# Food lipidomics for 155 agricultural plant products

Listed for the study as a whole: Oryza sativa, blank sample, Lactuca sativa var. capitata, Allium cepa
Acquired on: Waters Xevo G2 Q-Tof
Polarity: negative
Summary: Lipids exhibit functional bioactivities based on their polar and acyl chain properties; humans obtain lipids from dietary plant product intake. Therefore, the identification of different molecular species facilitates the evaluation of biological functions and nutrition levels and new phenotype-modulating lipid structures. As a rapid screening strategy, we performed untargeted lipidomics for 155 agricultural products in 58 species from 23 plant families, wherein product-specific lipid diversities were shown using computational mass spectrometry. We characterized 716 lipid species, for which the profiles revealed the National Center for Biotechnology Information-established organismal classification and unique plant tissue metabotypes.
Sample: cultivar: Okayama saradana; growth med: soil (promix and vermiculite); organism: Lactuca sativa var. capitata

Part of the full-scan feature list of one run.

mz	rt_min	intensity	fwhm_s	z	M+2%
219.843	13.06	1.6e2	3	-	-
123.053	13.08	3.4e2	3	-	-
187.862	13.08	2.4e2	2	-	-
210.952	13.09	4.3e2	3	-	-
182.921	13.09	2.4e2	3	-	-
695.475	13.09	5.9e2	3	-	-
672.468	13.09	2.2e2	4	-	-
146.968	13.09	2.2e2	3	-	-
136.861	13.10	1.5e2	3	-	-
671.459	13.10	4.5e2	2	-	-
160.843	13.11	3.9e2	3	-	-
669.453	13.12	3.9e2	2	-	-
203.943	13.12	1.5e2	2	-	-
130.966	13.13	2.4e2	3	-	-
320.717	13.13	3.6e2	2	-	-
182.919	13.13	3.4e2	1	-	-
221.845	13.13	2.6e2	2	-	-
144.881	13.14	4.8e2	1	-	-
123.054	13.14	3.9e2	2	-	-
693.447	13.14	3.1e2	7	-	-
187.860	13.14	2.7e2	4	-	-
160.841	13.14	2.6e2	2	-	-
166.912	13.15	2.4e2	2	-	-
669.440	13.16	2.0e2	2	-	-
132.871	13.16	5.5e2	2	-	-
320.722	13.16	2.8e2	3	-	-
210.953	13.18	3.8e2	2	-	-
130.966	13.19	2.6e2	3	-	-
219.845	13.19	2.5e2	1	-	-
322.718	13.20	3.3e2	1	-	-
695.465	13.20	3.3e2	4	-	-
187.863	13.20	2.9e2	2	-	-
210.946	13.21	4.1e2	1	-	-
278.742	13.21	1.9e2	4	-	-
141.865	13.21	1.8e2	3	-	-
162.843	13.22	3.4e2	3	-	-
142.882	13.22	2.9e2	1	-	-
232.764	13.22	2.7e2	1	-	-
144.883	13.22	2.5e2	3	-	-
671.458	13.23	3.2e2	2	-	-
110.034	13.23	1.7e2	1	-	-
168.907	13.23	3.6e2	1	-	-
276.737	13.23	3.3e2	4	-	-
221.843	13.23	2.1e2	2	-	-
136.053	13.23	1.9e2	2	-	-
123.055	13.23	1.7e2	3	-	-
189.857	13.24	2.5e2	2	-	-
304.913	13.24	1.8e2	2	-	-
203.940	13.24	2.9e2	3	-	-
160.841	13.24	2.6e2	2	-	-
206.973	13.25	2.0e2	2	-	-
137.033	13.25	2.0e2	3	-	-
322.707	13.25	2.8e2	1	-	-
184.917	13.25	2.7e2	1	-	-
210.899	13.25	1.8e2	1	-	-
166.909	13.26	3.2e2	1	-	-
278.737	13.26	2.4e2	4	-	-
106.042	13.26	2.3e2	2	-	-
136.862	13.26	2.1e2	2	-	-
318.721	13.26	2.4e2	1	-	-
160.845	13.27	1.7e2	2	-	-
174.958	13.28	3.7e2	5	-	-
178.983	13.28	3.2e2	2	-	-
320.720	13.28	4.2e2	2	-	-
107.026	13.28	1.8e2	2	-	-
210.947	13.29	3.4e2	1	-	-
166.907	13.29	1.6e2	1	-	-
671.465	13.29	2.7e2	2	-	-
210.896	13.29	1.8e2	2	-	-
137.011	13.30	1.6e2	2	-	-
168.908	13.30	1.5e2	3	-	-
693.455	13.30	3.1e2	2	-	-
162.840	13.30	2.5e2	3	-	-
212.892	13.30	1.8e2	2	-	-
136.860	13.31	1.5e2	3	-	-
320.714	13.32	4.6e2	2	-	-
180.837	13.32	5.5e2	3	-	-
144.881	13.32	2.4e2	2	-	-
206.974	13.32	2.2e2	3	-	-
295.043	13.32	1.6e2	2	-	-
142.882	13.33	3.4e2	1	-	-
232.764	13.34	3.4e2	3	-	-
221.840	13.34	2.5e2	4	-	-
144.885	13.34	1.8e2	2	-	-
160.840	13.35	1.7e2	2	-	-
278.738	13.35	2.8e2	3	-	-
210.899	13.35	1.5e2	2	-	-
210.953	13.36	4.5e2	1	-	-
174.957	13.36	3.4e2	2	-	-
139.898	13.36	1.5e2	1	-	-
234.761	13.37	3.0e2	3	-	-
695.467	13.38	2.8e2	1	-	-
180.842	13.38	5.8e2	2	-	-
274.741	13.38	2.0e2	2	-	-
123.904	13.39	1.8e2	2	-	-
696.462	13.39	1.8e2	2	-	-
137.011	13.39	2.5e2	2	-	-
187.860	13.39	1.9e2	4	-	-
320.717	13.40	4.7e2	2	-	-
160.845	13.40	1.7e2	6	-	-
134.035	13.40	1.5e2	2	-	-
256.953	13.41	3.1e2	2	-	-
184.918	13.41	2.4e2	3	-	-
148.054	13.41	2.2e2	2	-	-
221.845	13.41	1.6e2	3	-	-
252.994	13.42	3.2e2	1	-	-
228.978	13.42	2.5e2	3	-	-
180.840	13.43	5.7e2	7	-	-
322.723	13.43	1.6e2	2	-	-
230.767	13.44	3.9e2	1	-	-
210.901	13.44	2.0e2	3	-	-
206.970	13.44	2.5e2	1	-	-
146.962	13.44	2.1e2	1	-	-
671.476	13.45	2.1e2	3	-	-
123.056	13.45	2.6e2	3	-	-
234.761	13.45	2.0e2	1	-	-
276.744	13.46	2.7e2	1	-	-
107.027	13.47	1.6e2	1	-	-
203.942	13.48	2.1e2	3	-	-
184.952	13.48	1.8e2	2	-	-
228.982	13.48	2.4e2	2	-	-
166.905	13.49	3.6e2	1	-	-
162.842	13.50	1.6e2	4	-	-
168.907	13.50	2.3e2	3	-	-
671.475	13.51	3.8e2	1	-	-
256.956	13.51	3.4e2	2	-	-
174.962	13.51	2.2e2	2	-	-
146.965	13.51	1.7e2	2	-	-
187.863	13.51	1.7e2	2	-	-
234.761	13.51	3.4e2	1	-	-
276.745	13.51	3.0e2	3	-	-
695.458	13.52	2.2e2	5	-	-
144.883	13.52	1.8e2	7	-	-
322.713	13.53	3.1e2	2	-	-
210.951	13.54	3.2e2	6	-	-
174.953	13.54	2.9e2	1	-	-
136.864	13.55	3.3e2	10	-	-
123.905	13.55	1.6e2	3	-	-
274.746	13.55	1.8e2	1	-	-
219.842	13.55	1.6e2	2	-	-
341.051	13.56	2.8e2	3	-	-
320.713	13.56	4.1e2	3	-	-
134.030	13.56	3.6e2	1	-	-
160.840	13.56	2.7e2	2	-	-
168.907	13.56	2.0e2	2	-	-
210.947	13.57	3.2e2	2	-	-
205.941	13.57	2.4e2	2	-	-
276.738	13.57	2.2e2	2	-	-
210.898	13.57	2.9e2	2	-	-
137.003	13.58	3.5e2	2	-	-
168.903	13.58	2.3e2	1	-	-
182.837	13.58	1.6e2	1	-	-
232.764	13.59	3.9e2	1	-	-
206.973	13.59	1.7e2	2	-	-
278.741	13.59	3.2e2	1	-	-
256.956	13.59	1.8e2	2	-	-
180.840	13.60	5.9e2	3	-	-
160.839	13.60	1.8e2	2	-	-
166.910	13.60	2.0e2	5	-	-
234.764	13.61	3.4e2	1	-	-
180.835	13.61	4.4e2	2	-	-
184.952	13.61	2.1e2	4	-	-
187.860	13.62	1.5e2	1	-	-
230.772	13.62	3.4e2	1	-	-
144.886	13.62	1.7e2	1	-	-
206.977	13.63	2.0e2	1	-	-
136.052	13.63	1.9e2	2	-	-
219.845	13.63	2.3e2	3	-	-
184.922	13.63	1.8e2	2	-	-
210.951	13.64	5.2e2	3	-	-
178.976	13.64	2.5e2	3	-	-
162.841	13.64	2.4e2	3	-	-
230.769	13.64	1.9e2	2	-	-
174.956	13.65	2.4e2	1	-	-
168.904	13.67	3.1e2	2	-	-
228.983	13.67	2.5e2	2	-	-
142.885	13.67	1.7e2	2	-	-
280.825	13.68	1.6e2	2	-	-
203.941	13.68	2.5e2	3	-	-
180.841	13.68	5.0e2	5	-	-
206.974	13.69	2.9e2	1	-	-
184.921	13.69	1.6e2	3	-	-
230.770	13.70	2.4e2	2	-	-
695.456	13.70	2.3e2	4	-	-
320.715	13.70	2.9e2	1	-	-
178.981	13.70	1.6e2	2	-	-
136.050	13.71	2.6e2	1	-	-
132.868	13.71	6.4e2	4	-	-
148.054	13.71	2.7e2	1	-	-
160.848	13.71	1.5e2	2	-	-
166.911	13.72	2.2e2	2	-	-
205.938	13.72	2.1e2	1	-	-
210.955	13.73	3.4e2	2	-	-
106.041	13.73	2.1e2	1	-	-
178.978	13.73	2.2e2	1	-	-
276.740	13.74	2.7e2	1	-	-
219.849	13.74	2.4e2	3	-	-
341.056	13.74	1.9e2	2	-	-
107.025	13.74	1.5e2	1	-	-
210.949	13.75	5.0e2	2	-	-
232.763	13.75	2.6e2	3	-	-
195.811	13.76	2.9e2	2	-	-
180.838	13.76	5.6e2	2	-	-
136.866	13.76	3.6e2	3	-	-
197.807	13.78	2.5e2	2	-	-
206.972	13.78	2.2e2	2	-	-
278.744	13.79	2.7e2	2	-	-
137.013	13.79	2.7e2	3	-	-
146.968	13.80	1.5e2	1	-	-
176.846	13.80	6.1e2	5	-	-
166.907	13.80	3.1e2	2	-	-
322.719	13.81	2.8e2	1	-	-
162.840	13.81	2.3e2	1	-	-
669.434	13.81	1.7e2	1	-	-
123.057	13.82	1.9e2	2	-	-
187.861	13.82	3.0e2	4	-	-
278.738	13.82	2.8e2	3	-	-
252.995	13.82	2.4e2	2	-	-
206.975	13.83	2.7e2	1	-	-
671.471	13.83	1.5e2	2	-	-
106.040	13.84	1.9e2	1	-	-
180.841	13.84	3.6e2	3	-	-
162.842	13.84	3.5e2	2	-	-
184.919	13.84	2.2e2	3	-	-
221.843	13.84	1.6e2	1	-	-
136.863	13.85	3.8e2	3	-	-
137.010	13.85	2.2e2	1	-	-
168.904	13.85	1.8e2	2	-	-
160.840	13.86	4.3e2	3	-	-
166.909	13.86	1.6e2	1	-	-
136.055	13.86	1.5e2	4	-	-
174.959	13.86	1.5e2	3	-	-
210.894	13.86	2.2e2	1	-	-
320.722	13.86	2.2e2	2	-	-
320.716	13.87	2.4e2	2	-	-
195.810	13.87	1.6e2	2	-	-
234.760	13.87	2.3e2	1	-	-
162.836	13.88	1.8e2	1	-	-
256.955	13.88	1.5e2	3	-	-
210.953	13.90	5.0e2	2	-	-
144.883	13.90	1.8e2	3	-	-
184.921	13.90	2.9e2	1	-	-
141.870	13.91	1.9e2	3	-	-
206.971	13.91	1.8e2	1	-	-
320.723	13.91	1.8e2	1	-	-
136.863	13.92	3.6e2	2	-	-
106.043	13.92	1.9e2	4	-	-
219.848	13.93	3.0e2	2	-	-
234.764	13.93	2.1e2	3	-	-
695.464	13.94	1.9e2	1	-	-
278.739	13.94	2.6e2	4	-	-
162.841	13.94	2.1e2	1	-	-
187.861	13.94	1.7e2	2	-	-
274.740	13.95	1.6e2	2	-	-
232.768	13.95	2.6e2	3	-	-
178.982	13.96	2.9e2	2	-	-
320.722	13.96	2.2e2	2	-	-
123.060	13.96	2.0e2	1	-	-
322.708	13.96	1.6e2	2	-	-
137.006	13.96	1.6e2	2	-	-
160.842	13.97	2.0e2	1	-	-
276.744	13.97	3.3e2	2	-	-
203.942	13.97	2.3e2	2	-	-
189.860	13.97	1.7e2	1	-	-
144.883	13.98	1.6e2	2	-	-
162.839	13.98	1.8e2	3	-	-
210.949	13.98	4.5e2	4	-	-
232.767	14.01	2.4e2	1	-	-
197.809	14.01	2.4e2	1	-	-
203.941	14.01	2.4e2	4	-	-
139.893	14.02	3.8e2	1	-	-
106.040	14.02	2.0e2	2	-	-
693.446	14.02	1.5e2	3	-	-
182.924	14.02	5.9e2	2	-	-
187.863	14.02	2.0e2	3	-	-
141.868	14.02	2.0e2	2	-	-
142.884	14.02	1.9e2	4	-	-
134.038	14.03	3.7e2	2	-	-
160.847	14.03	2.3e2	2	-	-
206.971	14.04	3.2e2	2	-	-
182.921	14.04	5.2e2	7	-	-
178.976	14.05	1.8e2	3	-	-
232.767	14.05	3.8e2	1	-	-
106.035	14.05	3.1e2	1	-	-
219.847	14.05	2.7e2	2	-	-
137.006	14.05	2.1e2	1	-	-
184.952	14.06	1.7e2	2	-	-
121.039	14.06	2.0e2	2	-	-
136.863	14.07	3.0e2	3	-	-
695.471	14.07	2.3e2	2	-	-
341.053	14.07	2.0e2	2	-	-
180.840	14.07	6.5e2	2	-	-
256.957	14.07	1.7e2	3	-	-
206.973	14.08	2.3e2	1	-	-
174.955	14.08	2.1e2	2	-	-
169.876	14.08	1.7e2	3	-	-
234.764	14.09	4.5e2	2	-	-
166.906	14.09	3.5e2	2	-	-
234.758	14.10	2.9e2	2	-	-
232.770	14.10	2.6e2	2	-	-
141.872	14.10	1.9e2	1	-	-
671.471	14.10	1.7e2	1	-	-
187.865	14.11	2.3e2	2	-	-
228.975	14.11	1.8e2	2	-	-
162.836	14.11	4.1e2	3	-	-
134.990	14.11	1.8e2	4	-	-
142.884	14.11	1.6e2	2	-	-
144.882	14.11	1.5e2	2	-	-
109.042	14.12	5.0e2	6	-	-
219.844	14.12	4.1e2	1	-	-
123.058	14.12	3.5e2	2	-	-
141.867	14.12	2.4e2	1	-	-
320.713	14.12	1.9e2	2	-	-
230.768	14.12	1.8e2	2	-	-
205.936	14.13	1.8e2	6	-	-
324.707	14.13	1.8e2	3	-	-
166.911	14.13	1.5e2	3	-	-
256.955	14.14	2.2e2	2	-	-
206.971	14.14	1.8e2	6	-	-
178.976	14.15	2.0e2	2	-	-
322.716	14.15	2.9e2	2	-	-
693.449	14.15	2.0e2	1	-	-
189.860	14.15	1.8e2	3	-	-
197.806	14.16	1.5e2	2	-	-
274.743	14.16	1.5e2	1	-	-
195.813	14.17	3.0e2	2	-	-
106.042	14.18	1.8e2	3	-	-
210.949	14.19	5.3e2	8	-	-
136.862	14.19	2.5e2	3	-	-
182.925	14.19	4.8e2	2	-	-
109.036	14.19	2.0e2	3	-	-
182.922	14.20	6.4e2	3	-	-
219.845	14.20	3.8e2	2	-	-
197.808	14.20	2.0e2	2	-	-
697.474	14.20	1.6e2	1	-	-
232.763	14.21	2.4e2	3	-	-
252.999	14.21	1.6e2	1	-	-
182.834	14.21	1.5e2	2	-	-
160.842	14.22	3.1e2	3	-	-
178.986	14.22	1.6e2	2	-	-
276.746	14.22	2.2e2	2	-	-
162.837	14.22	2.0e2	3	-	-
137.009	14.22	1.6e2	2	-	-
341.048	14.23	2.8e2	2	-	-
166.909	14.24	2.2e2	1	-	-
182.923	14.24	6.3e2	7	-	-
276.737	14.24	4.5e2	1	-	-
184.916	14.24	1.5e2	2	-	-
142.884	14.24	1.9e2	4	-	-
141.871	14.25	2.3e2	1	-	-
132.866	14.25	5.3e2	3	-	-
219.846	14.25	4.6e2	1	-	-
695.473	14.25	1.5e2	3	-	-
174.958	14.26	2.6e2	2	-	-
276.743	14.27	2.0e2	2	-	-
221.840	14.27	1.6e2	4	-	-
162.841	14.27	2.6e2	4	-	-
182.836	14.27	1.8e2	5	-	-
206.974	14.28	2.8e2	2	-	-
295.044	14.28	1.6e2	1	-	-
136.863	14.29	3.4e2	2	-	-
162.834	14.29	3.2e2	2	-	-
174.955	14.29	1.8e2	1	-	-
166.913	14.29	1.8e2	1	-	-
141.896	14.29	1.5e2	2	-	-
206.969	14.30	2.5e2	5	-	-
232.764	14.30	2.3e2	4	-	-
219.848	14.30	2.2e2	2	-	-
144.879	14.30	2.1e2	2	-	-
322.712	14.30	2.7e2	2	-	-
671.474	14.30	1.6e2	2	-	-
184.949	14.30	1.5e2	2	-	-
137.008	14.31	2.6e2	1	-	-
322.722	14.31	2.4e2	4	-	-
180.925	14.31	5.9e2	2	-	-
230.770	14.32	3.2e2	1	-	-
695.473	14.32	1.5e2	2	-	-
180.841	14.32	5.3e2	6	-	-
219.844	14.32	2.5e2	3	-	-
320.719	14.33	2.7e2	2	-	-
178.978	14.34	1.7e2	2	-	-
180.924	14.34	5.8e2	5	-	-
132.868	14.35	5.6e2	3	-	-
182.954	14.35	2.0e2	2	-	-
166.909	14.35	1.5e2	2	-	-
278.734	14.36	1.8e2	2	-	-
136.865	14.37	2.6e2	2	-	-
132.870	14.38	5.6e2	1	-	-
178.984	14.38	2.3e2	3	-	-
142.881	14.38	1.8e2	2	-	-
195.814	14.38	1.7e2	2	-	-
162.983	14.38	1.5e2	2	-	-
137.009	14.38	1.5e2	3	-	-
162.841	14.39	4.0e2	2	-	-
160.843	14.39	3.1e2	2	-	-
189.859	14.39	3.0e2	1	-	-
219.844	14.39	2.2e2	1	-	-
219.847	14.39	3.1e2	7	-	-
136.862	14.39	2.9e2	2	-	-
256.963	14.39	1.8e2	2	-	-
